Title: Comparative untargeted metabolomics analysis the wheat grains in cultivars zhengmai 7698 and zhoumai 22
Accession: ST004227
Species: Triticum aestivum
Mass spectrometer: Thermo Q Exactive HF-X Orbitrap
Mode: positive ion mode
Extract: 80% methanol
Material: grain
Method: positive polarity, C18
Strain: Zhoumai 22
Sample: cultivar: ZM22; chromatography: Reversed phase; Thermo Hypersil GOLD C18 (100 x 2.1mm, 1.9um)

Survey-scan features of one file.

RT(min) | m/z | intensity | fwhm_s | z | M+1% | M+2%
0.14 | 127.0391 | 5.9e6 | 12 | - | - | -
0.24 | 143.0339 | 6.0e6 | 10 | - | - | -
0.51 | 179.0367 | 5.6e6 | 1 | - | - | -
0.52 | 280.9267 | 2.1e7 | 1 | - | - | -
0.52 | 248.9008 | 1.6e7 | 1 | - | - | -
0.52 | 182.9956 | 1.2e7 | 1 | - | - | -
0.52 | 197.0111 | 1.2e7 | 1 | - | - | -
0.52 | 199.0114 | 1.2e7 | 1 | - | - | -
0.52 | 113.0237 | 9.0e6 | 35 | - | - | -
0.52 | 191.1183 | 8.7e6 | 17 | 1 | 9 | -
0.52 | 260.9212 | 8.5e6 | 1 | - | - | -
0.52 | 261.9195 | 8.2e6 | 1 | - | - | -
0.52 | 322.9157 | 6.0e6 | 1 | - | - | -
0.52 | 322.9521 | 5.8e6 | 1 | - | - | -
0.52 | 201.0071 | 5.3e6 | 2 | - | - | -
0.52 | 207.1132 | 5.1e6 | 25 | - | - | -
0.52 | 165.0207 | 4.8e6 | 2 | - | - | -
0.52 | 293.9344 | 4.5e6 | 2 | - | - | -
0.52 | 297.9282 | 4.1e6 | 1 | - | - | -
0.52 | 143.0341 | 2.7e7 | 10 | 1 | 7 | -
0.52 | 167.0229 | 1.9e7 | 2 | - | - | -
0.52 | 181.0386 | 1.7e7 | 2 | - | - | -
0.52 | 123.0443 | 1.6e7 | 4 | 1 | 8 | 104
0.52 | 153.0050 | 9.2e6 | 2 | - | - | -
0.52 | 136.0045 | 6.3e6 | 2 | - | - | -
0.52 | 265.9399 | 4.0e6 | 2 | - | - | -
0.52 | 103.0071 | 4.0e6 | 2 | - | - | -
0.53 | 221.1288 | 2.8e7 | 19 | 1 | 15 | -
0.53 | 133.0347 | 2.6e7 | 2 | 1 | 14 | 22
0.53 | 246.9442 | 2.1e7 | 2 | - | - | -
0.53 | 175.0281 | 1.9e7 | 2 | - | - | -
0.53 | 143.0018 | 1.6e7 | 2 | - | - | -
0.53 | 102.9707 | 1.4e7 | 3 | - | - | -
0.53 | 177.0437 | 1.3e7 | 2 | 1 | 7 | -
0.53 | 185.0422 | 8.3e6 | 24 | - | - | -
0.53 | 145.0174 | 8.2e6 | 2 | - | - | -
0.53 | 127.0351 | 7.4e6 | 4 | - | - | -
0.53 | 261.1602 | 7.2e6 | 7 | 1 | 18 | -
0.53 | 278.9706 | 7.1e6 | 2 | - | - | -
0.53 | 163.0280 | 6.9e6 | 2 | - | - | -
0.53 | 214.9178 | 6.6e6 | 2 | - | - | -
0.53 | 139.0547 | 6.4e6 | 2 | - | - | -
0.53 | 161.0123 | 5.4e6 | 3 | - | - | -
0.53 | 247.0128 | 5.1e6 | 2 | - | - | -
0.53 | 131.0019 | 4.7e6 | 2 | - | - | -
0.53 | 264.9548 | 4.7e6 | 2 | - | - | -
0.53 | 177.0073 | 4.7e6 | 2 | - | - | -
0.54 | 248.9376 | 1.4e7 | 2 | - | - | -
0.54 | 216.9115 | 6.5e6 | 2 | - | - | -
0.54 | 234.9219 | 5.4e6 | 3 | - | - | -
0.54 | 162.9918 | 4.6e6 | 3 | - | - | -
0.55 | 282.2795 | 2.6e7 | 3 | 1 | 20 | -
0.55 | 304.2615 | 1.6e7 | 3 | - | - | -
0.55 | 366.2321 | 3.9e6 | 2 | - | - | -
0.57 | 196.0033 | 2.1e7 | 8 | 1 | 3 | -
0.57 | 173.0292 | 1.5e7 | 7 | 1 | 3 | -
0.58 | 124.0396 | 4.8e6 | 36 | - | - | -
0.59 | 153.0548 | 1.1e7 | 36 | 1 | 9 | -
0.60 | 205.1339 | 1.7e7 | 41 | - | - | -
0.61 | 127.0392 | 2.7e7 | 41 | 1 | 7 | -
0.61 | 159.0134 | 8.7e6 | 39 | - | - | -
0.65 | 145.0497 | 7.7e6 | 41 | - | - | -
0.65 | 129.0549 | 6.0e6 | 17 | - | - | -
0.65 | 117.0550 | 4.7e6 | 37 | - | - | -
0.66 | 181.9875 | 1.2e7 | 33 | - | - | -
0.67 | 139.0392 | 6.4e6 | 9 | - | - | -
0.70 | 125.0236 | 3.9e6 | 42 | - | - | -
0.75 | 149.9612 | 2.5e7 | 9 | 1 | 3 | -
0.75 | 139.0391 | 7.3e6 | 8 | - | - | -
0.75 | 115.0393 | 4.5e6 | 40 | - | - | -
0.76 | 189.9926 | 1.5e7 | 36 | - | - | -
0.76 | 199.0605 | 1.5e7 | 39 | 1 | 11 | -
0.79 | 140.0469 | 5.5e6 | 39 | - | - | -
0.86 | 139.0391 | 7.0e6 | 3 | - | - | -
0.86 | 144.9977 | 5.5e6 | 32 | - | - | -
0.87 | 155.0704 | 9.7e6 | 39 | - | - | -
0.88 | 140.0682 | 4.8e6 | 32 | - | - | -
0.89 | 129.0548 | 4.9e6 | 19 | - | - | -
0.90 | 123.0443 | 1.3e7 | 3 | - | - | -
0.92 | 118.0866 | 1.0e7 | 24 | - | - | -
0.92 | 118.9430 | 8.2e6 | 19 | - | - | -
0.94 | 136.9534 | 8.4e6 | 34 | - | - | -
0.94 | 176.9848 | 5.7e6 | 38 | - | - | -
0.96 | 149.9612 | 2.8e7 | 14 | - | - | -
0.96 | 175.9770 | 6.3e6 | 26 | 1 | 8 | -
0.97 | 167.9718 | 1.1e7 | 29 | - | - | -
0.99 | 169.0500 | 4.7e6 | 40 | - | - | -
1.02 | 118.0865 | 1.0e7 | 12 | - | - | -
1.03 | 123.0443 | 1.3e7 | 3 | - | - | -
1.05 | 118.9429 | 8.6e6 | 15 | - | - | -
1.05 | 135.9455 | 5.7e6 | 25 | - | - | -
1.06 | 149.9611 | 2.9e7 | 11 | - | - | -
1.06 | 139.0391 | 6.0e6 | 9 | - | - | -
1.06 | 227.9387 | 5.4e6 | 27 | - | - | -
1.07 | 177.9564 | 7.2e6 | 31 | - | - | -
1.07 | 191.9723 | 7.0e6 | 37 | - | - | -
1.09 | 123.0443 | 1.3e7 | 11 | - | - | -
1.12 | 153.9672 | 2.6e7 | 6 | - | - | -
1.12 | 135.9565 | 1.7e7 | 6 | - | - | -
1.12 | 152.9693 | 1.7e7 | 7 | - | - | -
1.12 | 253.9319 | 1.5e7 | 5 | 1 | 15 | 16
1.12 | 167.9829 | 1.1e7 | 6 | - | - | -
1.12 | 121.9411 | 9.7e6 | 5 | - | - | -
1.12 | 138.9537 | 9.3e6 | 7 | - | - | -
1.12 | 263.9416 | 8.7e6 | 6 | 1 | 16 | 17
1.12 | 161.0296 | 8.5e6 | 6 | 1 | 11 | -
1.12 | 235.9467 | 8.4e6 | 6 | 1 | 14 | -
1.12 | 179.9829 | 8.1e6 | 6 | - | - | -
1.12 | 133.9991 | 7.7e6 | 5 | 1 | 14 | 13
1.12 | 154.9648 | 6.9e6 | 7 | - | - | -
1.12 | 178.9851 | 5.9e6 | 7 | - | - | -
1.12 | 249.9259 | 5.0e6 | 6 | 1 | 14 | 22
1.12 | 120.9433 | 4.6e6 | 6 | - | - | -
1.12 | 161.9725 | 4.4e6 | 6 | - | - | -
1.12 | 193.9987 | 4.2e6 | 6 | - | - | -
1.12 | 140.9490 | 4.1e6 | 7 | - | - | -
1.13 | 151.0089 | 2.2e7 | 5 | 1 | 13 | 17
1.13 | 137.0296 | 2.2e7 | 5 | 1 | 15 | 19
1.13 | 200.9733 | 1.8e7 | 5 | - | - | -
1.13 | 139.9515 | 1.6e7 | 5 | 1 | 5 | -
1.13 | 247.0152 | 1.0e7 | 5 | 1 | 24 | 28
1.13 | 107.0012 | 9.5e6 | 5 | - | - | -
1.13 | 267.9476 | 7.9e6 | 4 | - | - | -
1.13 | 123.0141 | 7.6e6 | 6 | 1 | 15 | 27
1.13 | 235.9213 | 7.0e6 | 4 | - | - | -
1.13 | 131.0555 | 6.4e6 | 5 | 1 | 13 | 16
1.13 | 261.0308 | 6.2e6 | 5 | 1 | 28 | 27
1.13 | 231.0352 | 5.8e6 | 6 | - | - | -
1.13 | 286.9587 | 5.3e6 | 4 | - | - | -
1.13 | 202.9709 | 5.2e6 | 4 | - | - | -
1.13 | 190.9889 | 4.8e6 | 5 | 1 | 19 | 68
1.13 | 249.9369 | 4.2e6 | 5 | - | - | -
1.13 | 148.0146 | 3.9e6 | 6 | - | - | -
1.14 | 146.0354 | 2.6e7 | 5 | 1 | 13 | 6
1.14 | 161.0660 | 2.6e7 | 5 | 1 | 3 | 15
1.14 | 163.0452 | 2.0e7 | 5 | 1 | 13 | 15
1.14 | 165.0246 | 1.4e7 | 5 | 1 | 12 | 15
1.14 | 117.0399 | 1.4e7 | 5 | 1 | 16 | 18
1.14 | 134.0354 | 1.3e7 | 5 | 1 | 13 | -
1.14 | 114.9879 | 1.2e7 | 5 | 1 | 12 | -
1.14 | 216.9509 | 1.1e7 | 5 | 1 | 15 | -
1.14 | 151.0453 | 1.1e7 | 5 | 1 | 13 | 19
1.14 | 160.0511 | 8.4e6 | 6 | 1 | 16 | -
1.14 | 165.0610 | 8.4e6 | 6 | 1 | 15 | 16
1.14 | 187.0818 | 7.9e6 | 5 | - | - | -
1.14 | 129.0398 | 7.9e6 | 5 | 1 | 14 | 16
1.14 | 185.0661 | 7.6e6 | 5 | - | - | -
1.14 | 177.0610 | 7.4e6 | 5 | 1 | 12 | 14
1.14 | 106.0045 | 7.2e6 | 5 | - | - | -
1.14 | 214.9890 | 7.2e6 | 4 | 1 | 21 | 26
1.14 | 234.9615 | 6.7e6 | 5 | - | - | -
1.14 | 148.0510 | 6.6e6 | 5 | 1 | 11 | -
1.14 | 128.0250 | 6.6e6 | 5 | - | - | -
1.14 | 221.9310 | 5.3e6 | 6 | 1 | 14 | 14
1.14 | 177.0246 | 5.1e6 | 6 | - | - | -
1.14 | 259.0152 | 4.9e6 | 4 | - | - | -
1.14 | 201.9739 | 4.5e6 | 4 | - | - | -
1.14 | 175.0454 | 3.8e6 | 6 | - | - | -
1.15 | 102.0096 | 1.0e7 | 5 | 1 | 6 | -
1.15 | 143.0017 | 6.4e6 | 5 | - | - | -
1.15 | 148.9760 | 4.9e6 | 5 | - | - | -
1.15 | 161.0123 | 4.7e6 | 6 | - | - | -
1.16 | 116.9862 | 1.5e7 | 6 | - | - | -
1.16 | 102.9707 | 1.3e7 | 6 | - | - | -
1.16 | 120.9812 | 9.9e6 | 6 | - | - | -
1.16 | 163.0277 | 4.2e6 | 6 | - | - | -
1.17 | 161.1286 | 1.4e7 | 4 | 1 | 9 | -
1.17 | 126.0915 | 7.6e6 | 4 | - | - | -
1.18 | 133.0972 | 4.8e6 | 3 | - | - | -
1.19 | 131.1293 | 1.3e7 | 4 | - | - | -
1.19 | 309.1658 | 4.6e6 | 3 | - | - | -
1.20 | 236.9051 | 1.3e7 | 3 | - | - | -
1.20 | 156.0422 | 4.1e6 | 5 | - | - | -
1.21 | 223.0248 | 1.6e7 | 3 | - | - | -
1.21 | 336.8438 | 1.2e7 | 3 | - | - | -
1.21 | 488.7893 | 1.2e7 | 3 | 1 | 18 | 44
1.21 | 404.8277 | 8.5e6 | 3 | - | - | -
1.21 | 237.0404 | 5.0e6 | 3 | - | - | -
1.21 | 238.9030 | 3.9e6 | 2 | - | - | -
1.21 | 572.7509 | 5.9e6 | 2 | 1 | 18 | 53
1.21 | 390.9474 | 5.2e6 | 2 | - | - | -
1.21 | 656.7124 | 3.8e6 | 2 | - | - | -
1.22 | 442.7961 | 2.7e7 | 3 | - | - | -
1.22 | 546.7278 | 2.4e7 | 2 | 1 | 6 | 12
1.22 | 710.6540 | 1.8e7 | 2 | 1 | 19 | 72
1.22 | 610.7188 | 1.4e7 | 3 | - | - | -
1.22 | 794.6152 | 1.4e7 | 2 | 1 | 34 | 77
1.22 | 358.8348 | 1.3e7 | 5 | - | - | -
1.22 | 462.7660 | 9.9e6 | 2 | - | - | -
1.22 | 190.9121 | 9.8e6 | 3 | - | - | -
1.22 | 878.5766 | 9.5e6 | 2 | 1 | 58 | 108
1.22 | 444.7943 | 8.9e6 | 3 | - | - | -
1.22 | 694.6800 | 8.7e6 | 3 | - | - | -
1.22 | 964.5363 | 7.4e6 | 2 | - | - | -
1.22 | 612.7170 | 7.4e6 | 3 | - | - | -
1.22 | 410.9855 | 6.8e6 | 6 | - | - | -
1.22 | 962.5374 | 6.6e6 | 2 | 1 | 75 | -
1.22 | 862.6030 | 6.0e6 | 2 | 1 | 36 | 84
1.22 | 778.6417 | 5.5e6 | 2 | 1 | 29 | 80
1.22 | 837.5949 | 5.4e6 | 2 | 1 | 73 | -
1.22 | 1048.4966 | 5.3e6 | 2 | - | - | -
1.22 | 696.6783 | 5.1e6 | 3 | - | - | -
1.22 | 630.6895 | 4.9e6 | 2 | - | - | -
1.22 | 510.7837 | 4.8e6 | 2 | - | - | -
1.22 | 871.5890 | 4.7e6 | 2 | 1 | 62 | -
1.22 | 1046.4981 | 4.5e6 | 2 | - | - | -
1.22 | 946.5640 | 4.2e6 | 2 | - | - | -
1.22 | 360.8327 | 3.8e6 | 5 | - | - | -
1.22 | 948.5627 | 3.8e6 | 2 | - | - | -
1.23 | 231.9887 | 1.7e7 | 4 | 1 | 8 | 14
1.23 | 418.9535 | 1.6e7 | 2 | - | - | -
1.23 | 294.8432 | 1.4e7 | 3 | - | - | -
1.23 | 334.9920 | 1.3e7 | 2 | - | - | -
1.23 | 586.8762 | 9.2e6 | 2 | - | - | -
1.23 | 670.8375 | 6.6e6 | 2 | - | - | -
1.23 | 502.9147 | 5.5e6 | 2 | - | - | -
1.23 | 420.9514 | 5.4e6 | 2 | - | - | -
1.24 | 292.9339 | 3.0e7 | 2 | - | - | -
1.24 | 465.0408 | 2.7e7 | 2 | 1 | 17 | 16
1.24 | 376.8953 | 2.4e7 | 2 | - | - | -
1.24 | 532.7027 | 2.2e7 | 2 | - | - | -
1.24 | 534.7004 | 2.0e7 | 2 | - | - | -
1.24 | 448.7412 | 1.2e7 | 2 | - | - | -
1.24 | 235.0569 | 6.0e6 | 3 | - | - | -
1.24 | 218.0427 | 6.0e6 | 3 | - | - | -
1.24 | 549.0028 | 5.4e6 | 2 | - | - | -
1.24 | 227.1157 | 4.9e6 | 3 | - | - | -
1.25 | 280.8186 | 2.7e7 | 2 | - | - | -
1.25 | 282.8161 | 1.7e7 | 2 | - | - | -
1.25 | 181.9617 | 7.8e6 | 2 | - | - | -
1.25 | 421.0403 | 6.4e6 | 2 | - | - | -
1.25 | 450.8281 | 5.2e6 | 3 | - | - | -
1.25 | 284.1373 | 5.1e6 | 2 | - | - | -
1.25 | 194.0330 | 4.7e6 | 5 | - | - | -
1.25 | 196.0486 | 3.8e6 | 3 | - | - | -
1.26 | 246.1814 | 3.0e7 | 2 | 1 | 13 | -
1.26 | 156.0769 | 3.0e7 | 6 | 1 | 7 | -
1.26 | 114.8929 | 2.5e7 | 3 | - | - | -
1.26 | 154.1339 | 1.9e7 | 2 | - | - | -
1.26 | 130.0976 | 1.9e7 | 3 | - | - | -
1.26 | 158.0925 | 1.9e7 | 3 | - | - | -
1.26 | 282.9052 | 1.8e7 | 3 | - | - | -
1.26 | 176.1162 | 1.4e7 | 3 | - | - | -
1.26 | 356.8376 | 1.4e7 | 2 | - | - | -
1.26 | 116.0709 | 1.3e7 | 3 | - | - | -
1.26 | 452.9146 | 1.1e7 | 2 | - | - | -
1.26 | 110.0716 | 1.1e7 | 7 | - | - | -
1.26 | 284.9026 | 9.7e6 | 3 | - | - | -
1.26 | 432.7676 | 6.8e6 | 2 | - | - | -
1.26 | 454.9121 | 6.5e6 | 3 | - | - | -
1.26 | 430.7703 | 5.6e6 | 2 | - | - | -
1.26 | 528.8443 | 4.4e6 | 3 | - | - | -
1.26 | 116.8911 | 4.1e6 | 3 | - | - | -
1.26 | 456.7938 | 4.0e6 | 2 | - | - | -
1.26 | 434.7649 | 3.9e6 | 2 | - | - | -
1.26 | 145.1448 | 3.8e6 | 2 | - | - | -
1.27 | 266.1600 | 2.5e7 | 2 | - | - | -
1.27 | 455.0120 | 2.4e7 | 3 | 1 | 14 | 45
1.27 | 214.8501 | 1.7e7 | 3 | - | - | -
1.27 | 192.9988 | 1.5e7 | 3 | - | - | -
1.27 | 344.9055 | 1.5e7 | 3 | - | - | -
1.27 | 247.9126 | 1.1e7 | 3 | - | - | -
1.27 | 551.0889 | 7.8e6 | 3 | - | - | -
1.27 | 187.1444 | 7.3e6 | 2 | - | - | -
1.27 | 170.0925 | 7.2e6 | 3 | - | - | -
1.27 | 528.9453 | 6.6e6 | 2 | - | - | -
1.27 | 514.9151 | 6.4e6 | 2 | - | - | -
1.27 | 196.8781 | 6.1e6 | 3 | - | - | -
1.27 | 336.6908 | 5.7e6 | 2 | - | - | -
1.27 | 417.9218 | 5.3e6 | 2 | - | - | -
1.27 | 530.9424 | 5.1e6 | 2 | - | - | -
1.27 | 418.8380 | 5.0e6 | 2 | - | - | -
1.27 | 152.0707 | 5.0e6 | 2 | - | - | -
1.27 | 363.0081 | 5.0e6 | 3 | - | - | -
1.27 | 162.0762 | 4.8e6 | 5 | - | - | -
1.27 | 321.8452 | 4.8e6 | 2 | - | - | -
1.27 | 169.0973 | 4.5e6 | 2 | - | - | -
1.27 | 123.5944 | 4.5e6 | 3 | - | - | -
1.27 | 224.1130 | 4.4e6 | 4 | - | - | -
1.27 | 382.8610 | 4.4e6 | 3 | - | - | -
1.27 | 420.8356 | 3.9e6 | 2 | - | - | -
1.27 | 262.7583 | 3.8e6 | 2 | - | - | -
1.28 | 116.0345 | 2.0e7 | 4 | 1 | 5 | -
1.28 | 517.0124 | 1.6e7 | 4 | 1 | 15 | 16
1.28 | 291.9750 | 1.3e7 | 3 | - | - | -
1.28 | 222.9884 | 1.1e7 | 3 | - | - | -
1.28 | 209.9568 | 1.0e7 | 3 | - | - | -
1.28 | 310.8287 | 7.4e6 | 3 | - | - | -
1.28 | 383.8452 | 7.0e6 | 3 | - | - | -
1.28 | 379.9662 | 6.8e6 | 3 | - | - | -
1.28 | 373.0298 | 6.3e6 | 3 | - | - | -
1.28 | 176.8943 | 6.1e6 | 3 | - | - | -
1.28 | 480.8384 | 4.0e6 | 2 | - | - | -
1.29 | 185.0325 | 1.6e7 | 3 | - | - | -
1.29 | 475.1771 | 1.6e7 | 4 | 1 | 18 | -
1.29 | 254.0191 | 9.6e6 | 4 | - | - | -
1.29 | 155.0428 | 9.3e6 | 4 | - | - | -
1.29 | 357.9620 | 5.5e6 | 3 | - | - | -
1.29 | 335.0738 | 4.5e6 | 3 | - | - | -
1.29 | 461.0458 | 4.4e6 | 5 | - | - | -
1.29 | 104.1120 | 4.1e6 | 4 | - | - | -
1.29 | 501.0384 | 4.1e6 | 3 | - | - | -
1.30 | 243.1836 | 1.7e7 | 2 | - | - | -
1.30 | 431.9988 | 1.2e7 | 3 | - | - | -
1.30 | 216.0633 | 9.6e6 | 4 | - | - | -
1.30 | 322.9696 | 7.6e6 | 3 | - | - | -
1.30 | 476.1608 | 7.4e6 | 4 | - | - | -
1.30 | 113.0001 | 5.7e6 | 3 | - | - | -
1.30 | 153.0547 | 5.3e6 | 5 | - | - | -
1.30 | 245.1805 | 5.2e6 | 2 | - | - | -
1.30 | 169.0496 | 4.9e6 | 4 | - | - | -
1.30 | 139.0389 | 4.2e6 | 5 | - | - | -
1.31 | 279.0478 | 2.3e7 | 3 | 1 | 10 | 6
1.31 | 124.9999 | 1.2e7 | 4 | - | - | -
1.31 | 285.0137 | 8.8e6 | 4 | - | - | -
1.31 | 247.0580 | 8.1e6 | 3 | - | - | -
1.31 | 132.0657 | 5.9e6 | 3 | - | - | -
1.31 | 259.0929 | 5.0e6 | 4 | - | - | -
1.31 | 432.2215 | 4.8e6 | 3 | - | - | -
1.31 | 277.1397 | 4.7e6 | 3 | - | - | -
1.31 | 333.0697 | 4.6e6 | 3 | - | - | -
1.31 | 223.9723 | 4.5e6 | 3 | - | - | -
1.31 | 623.0987 | 4.2e6 | 3 | - | - | -
1.32 | 120.0657 | 2.9e7 | 3 | - | - | -
1.32 | 280.0921 | 2.8e7 | 3 | 1 | 10 | -
1.32 | 215.0179 | 1.2e7 | 2 | - | - | -
1.32 | 441.1768 | 1.1e7 | 3 | - | - | -
1.32 | 131.0532 | 7.9e6 | 4 | - | - | -
1.32 | 236.9926 | 7.5e6 | 4 | - | - | -
1.32 | 235.0216 | 7.0e6 | 3 | - | - | -
1.32 | 295.1138 | 6.9e6 | 3 | - | - | -
1.32 | 165.0758 | 6.5e6 | 5 | - | - | -
1.32 | 206.1025 | 6.5e6 | 5 | - | - | -
1.32 | 553.1686 | 6.1e6 | 2 | - | - | -
1.32 | 293.0842 | 6.0e6 | 3 | - | - | -
1.32 | 186.0166 | 5.9e6 | 3 | - | - | -
1.32 | 105.1045 | 5.1e6 | 3 | - | - | -
1.32 | 249.0372 | 4.1e6 | 4 | - | - | -
1.32 | 259.1072 | 3.9e6 | 5 | - | - | -
1.32 | 515.2132 | 2.0e7 | 2 | - | - | -
1.32 | 191.0318 | 1.3e7 | 3 | - | - | -
1.32 | 205.0685 | 1.2e7 | 3 | - | - | -
1.32 | 309.1291 | 1.1e7 | 5 | - | - | -
1.32 | 203.0528 | 1.0e7 | 4 | - | - | -
1.32 | 183.0865 | 8.9e6 | 4 | - | - | -
1.32 | 383.0952 | 8.5e6 | 3 | - | - | -
1.32 | 234.0974 | 7.5e6 | 8 | - | - | -
1.32 | 358.1750 | 6.7e6 | 2 | - | - | -
1.32 | 252.9737 | 4.3e6 | 3 | - | - | -
1.32 | 306.2133 | 3.8e6 | 2 | - | - | -
1.33 | 175.0578 | 6.7e6 | 3 | - | - | -
1.33 | 177.0620 | 6.0e6 | 6 | - | - | -
1.34 | 221.5245 | 1.0e7 | 2 | - | - | -
1.34 | 135.0651 | 4.6e6 | 3 | - | - | -
1.34 | 397.1706 | 4.6e6 | 2 | - | - | -
1.34 | 153.0759 | 4.4e6 | 7 | - | - | -
1.34 | 413.1448 | 1.3e7 | 2 | - | - | -
1.34 | 292.1978 | 7.2e6 | 3 | - | - | -
1.34 | 118.4292 | 6.6e6 | 5 | - | - | -
1.34 | 301.1427 | 6.6e6 | 2 | - | - | -
1.34 | 117.7447 | 6.6e6 | 5 | - | - | -
1.34 | 492.2673 | 6.1e6 | 2 | - | - | -
1.34 | 206.0459 | 5.5e6 | 3 | - | - | -
1.34 | 339.0985 | 4.5e6 | 2 | - | - | -
1.34 | 301.1524 | 8.1e6 | 2 | - | - | -
1.34 | 197.0075 | 4.1e6 | 1 | - | - | -
1.35 | 507.2790 | 1.3e7 | 2 | - | - | -
1.35 | 469.3228 | 1.1e7 | 1 | - | - | -
1.35 | 564.2132 | 1.1e7 | 3 | - | - | -
1.35 | 166.0534 | 1.0e7 | 4 | - | - | -
1.35 | 116.0456 | 4.3e6 | 4 | - | - | -
1.35 | 439.1421 | 1.4e7 | 2 | 1 | 21 | -
1.35 | 549.2136 | 5.5e6 | 3 | - | - | -
1.35 | 104.0709 | 5.4e6 | 3 | - | - | -
1.36 | 1390.8803 | 3.9e6 | 2 | - | - | -
1.36 | 489.1144 | 1.2e7 | 5 | 1 | 23 | -
1.36 | 236.1624 | 1.2e7 | 3 | - | - | -
1.36 | 814.2818 | 9.5e6 | 2 | - | - | -
1.36 | 116.0703 | 9.1e6 | 1 | - | - | -
1.36 | 476.1613 | 8.0e6 | 4 | - | - | -
1.36 | 660.2105 | 4.4e6 | 1 | - | - | -
1.36 | 501.1674 | 4.1e6 | 4 | - | - | -
1.36 | 382.1905 | 3.8e6 | 2 | - | - | -
1.37 | 490.1765 | 2.6e7 | 4 | 1 | 24 | -
1.37 | 608.2394 | 1.6e7 | 4 | - | - | -
1.37 | 306.2023 | 1.4e7 | 4 | - | - | -
1.37 | 462.1815 | 6.6e6 | 4 | - | - | -
1.37 | 292.1026 | 6.0e6 | 5 | - | - | -
1.37 | 258.1035 | 4.1e6 | 2 | - | - | -
1.38 | 266.1234 | 3.0e7 | 5 | 1 | 11 | -
1.38 | 432.1711 | 2.6e7 | 4 | 1 | 22 | -
1.38 | 248.1130 | 2.0e7 | 5 | 1 | 15 | -
1.38 | 122.0713 | 1.8e7 | 5 | - | - | -
1.38 | 119.0928 | 1.4e7 | 6 | - | - | -
1.38 | 310.1131 | 7.1e6 | 4 | - | - | -
1.38 | 472.1656 | 5.2e6 | 3 | - | - | -
1.38 | 458.1497 | 4.1e6 | 2 | - | - | -
1.38 | 594.2238 | 2.0e7 | 4 | 1 | 27 | -
1.38 | 475.1769 | 1.8e7 | 4 | 1 | 25 | -
1.38 | 1047.3014 | 1.0e7 | 4 | 1 | 39 | -
